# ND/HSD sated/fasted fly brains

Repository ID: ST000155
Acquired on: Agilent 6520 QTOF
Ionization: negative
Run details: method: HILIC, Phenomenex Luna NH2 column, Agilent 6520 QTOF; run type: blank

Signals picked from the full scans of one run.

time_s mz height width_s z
1534 359.881 5.9e2 9 -
1534 211.917 5.9e2 20 -
1534 521.847 5.6e2 23 -
1535 339.896 1.2e3 118 -
1535 967.997 5.4e2 43 -
1536 314.896 1.1e3 9 -
1536 356.994 8.5e2 22 -
1536 551.810 8.1e2 19 -
1536 343.994 5.7e2 12 -
1537 1030.014 9.3e2 37 -
1537 716.753 7.9e2 26 -
1537 381.907 6.1e2 10 -
1538 492.800 6.7e2 40 -
1538 197.037 5.6e2 7 -
1539 379.907 8.9e2 16 -
1539 332.883 8.6e2 27 -
1539 283.263 6.5e2 14 -
1540 672.752 8.7e2 163 -
1540 621.821 6.5e2 23 -
1540 698.757 6.1e2 46 -
1541 275.880 8.8e2 28 -
1541 235.923 7.8e2 13 -
1541 733.770 5.7e2 33 -
1541 717.758 5.4e2 54 -
1542 691.976 8.7e2 107 -
1542 431.838 8.4e2 11 -
1542 735.770 7.8e2 21 -
1542 216.916 7.0e2 35 -
1542 648.803 5.7e2 8 -
1543 337.064 7.2e2 20 -
1543 593.778 6.8e2 128 -
1543 248.971 6.1e2 19 -
1544 354.858 1.3e3 17 -
1544 314.890 1.2e3 25 -
1544 291.086 5.4e2 16 -
1544 837.744 5.2e2 103 -
1545 374.854 1.0e3 13 -
1545 285.049 1.0e3 24 -
1545 253.018 8.2e2 68 -
1546 708.774 8.4e2 123 -
1546 492.805 6.5e2 11 -
1547 492.798 8.7e2 40 -
1547 275.882 7.3e2 7 -
1547 452.825 7.2e2 30 -
1547 673.761 6.2e2 8 -
1547 736.766 6.0e2 11 -
1547 538.802 5.7e2 34 -
1548 254.956 1.0e3 15 -
1548 176.978 9.4e2 7 -
1548 762.764 6.2e2 22 -
1549 276.926 6.6e2 18 -
1550 812.747 6.6e2 25 -
1551 502.834 7.6e2 14 -
1552 516.802 8.4e2 16 -
1553 942.713 5.7e2 72 -
1554 521.841 6.9e2 14 1
1554 621.822 6.4e2 38 -
1554 882.743 5.2e2 18 -
1554 235.918 5.2e2 13 -
1555 597.814 9.2e2 24 -
1555 340.893 5.5e2 14 -
1556 176.045 1.2e3 19 -
1556 537.806 1.0e3 101 -
1556 168.964 7.6e2 37 -
1556 175.954 6.4e2 22 -
1556 561.807 5.8e2 13 -
1557 452.828 6.9e2 10 -
1558 684.787 6.1e2 25 -
1559 295.888 8.3e2 11 -
1559 317.889 8.3e2 31 -
1560 176.937 1.2e3 7 -
1560 399.860 1.1e3 8 -
1560 630.793 8.4e2 64 -
1560 195.941 6.9e2 17 -
1560 628.741 5.5e2 49 -
1560 197.038 5.4e2 12 -
1562 272.881 1.2e3 28 -
1562 637.785 1.1e3 239 -
1562 595.797 9.8e2 10 -
1562 551.818 9.8e2 31 -
1562 379.909 9.4e2 31 -
1562 337.059 7.7e2 14 -
1562 356.995 6.4e2 8 -
1563 1002.923 1.1e3 32 -
1563 176.978 6.8e2 16 -
1563 312.983 6.6e2 10 -
1563 356.850 5.4e2 16 -
1563 235.921 5.2e2 4 -
1564 630.794 9.9e2 28 1
1564 614.783 8.8e2 101 -
1564 276.928 7.7e2 9 -
1564 152.932 6.2e2 37 -
1564 320.884 6.1e2 18 -
1565 285.098 7.2e2 18 -
1565 392.852 6.3e2 11 -
1565 329.026 6.1e2 6 -
1565 521.842 5.6e2 8 -
1565 654.749 5.3e2 31 -
1566 516.801 9.3e2 10 -
1566 94.981 6.9e2 66 -
1566 459.830 6.3e2 30 -
1566 882.744 5.7e2 19 -
1566 362.897 5.5e2 9 -
1566 544.842 5.3e2 26 -
1567 275.879 9.9e2 16 -
1568 252.921 8.6e2 61 -
1568 198.955 8.3e2 20 -
1568 400.863 6.4e2 14 -
1569 212.915 8.6e2 4 -
1569 329.029 6.2e2 61 -
1569 684.786 5.5e2 30 -
1569 673.758 5.4e2 9 -
1570 699.791 6.7e2 12 -
1570 673.771 5.6e2 9 -
1570 654.759 5.5e2 14 -
1571 374.857 1.2e3 7 -
1571 193.055 6.1e2 7 -
1571 177.044 5.5e2 11 -
1572 742.756 6.2e2 73 -
1572 786.755 5.8e2 30 -
1572 271.880 5.4e2 11 -
1572 120.038 5.3e2 20 -
1573 1062.017 5.8e2 23 -
1574 212.911 1.3e3 12 -
1574 332.893 8.7e2 12 -
1574 452.821 6.9e2 44 -
1574 561.812 5.4e2 4 -
1575 364.890 1.2e3 88 -
1575 478.837 9.4e2 21 -
1575 838.742 8.4e2 75 -
1575 177.039 6.9e2 54 -
1575 698.747 5.6e2 9 -
1575 296.881 5.5e2 18 -
1575 397.040 5.4e2 11 -
1576 595.787 1.2e3 26 -
1576 276.882 7.6e2 16 -
1576 366.890 7.4e2 16 -
1576 211.916 6.9e2 8 -
1576 733.766 6.4e2 42 -
1577 285.045 9.7e2 18 -
1577 255.233 9.3e2 46 -
1577 348.857 7.9e2 80 -
1577 285.096 7.0e2 43 -
1577 400.858 6.8e2 12 -
1578 295.889 8.8e2 97 -
1578 735.776 6.8e2 15 -
1578 283.264 6.5e2 9 -
1578 362.893 5.5e2 8 -
1579 478.842 8.3e2 13 -
1579 157.944 6.0e2 19 -
1580 553.818 1.3e3 90 -
1580 330.849 1.1e3 24 -
1580 270.931 9.5e2 12 -
1580 208.069 9.3e2 41 -
1580 356.845 7.9e2 8 -
1580 492.803 7.3e2 32 -
1580 165.135 5.2e2 16 -
1581 276.879 1.2e3 36 -
1581 516.802 9.4e2 28 -
1581 726.791 5.9e2 32 -
1581 373.860 5.2e2 7 -
1582 392.855 6.7e2 22 -
1582 597.819 6.5e2 23 -
1582 317.895 5.9e2 20 -
1583 734.768 1.2e3 169 -
1583 550.766 9.6e2 35 -
1583 521.840 6.0e2 13 -
1584 630.783 7.9e2 8 -
1584 152.935 7.3e2 13 -
1584 726.778 6.3e2 9 -
1584 717.761 6.2e2 66 1
1584 366.885 6.2e2 18 -
1584 408.823 6.0e2 12 -
1584 778.770 5.3e2 17 -
1585 554.816 1.1e3 238 -
1585 339.899 1.0e3 25 -
1585 431.833 9.2e2 53 -
1585 838.746 8.5e2 50 -
1585 623.823 6.6e2 49 -
1585 422.865 5.3e2 10 -
1586 674.789 6.7e2 57 1
1586 699.803 6.5e2 13 -
1586 355.858 5.7e2 20 -
1587 212.915 1.1e3 20 -
1587 319.884 7.6e2 8 -
1587 1030.018 7.0e2 9 -
1587 699.787 6.1e2 15 -
1588 253.020 9.8e2 42 -
1588 276.927 9.3e2 9 -
1588 690.763 6.9e2 90 -
1588 408.820 5.7e2 11 -
1588 702.792 5.4e2 25 -
1589 198.956 8.3e2 10 -
1589 673.760 5.5e2 18 -
1590 176.980 1.0e3 22 -
1590 431.829 6.6e2 6 -
1590 459.832 6.4e2 13 -
1590 340.892 6.4e2 17 -
1591 276.883 8.2e2 7 -
1591 141.015 7.9e2 30 -
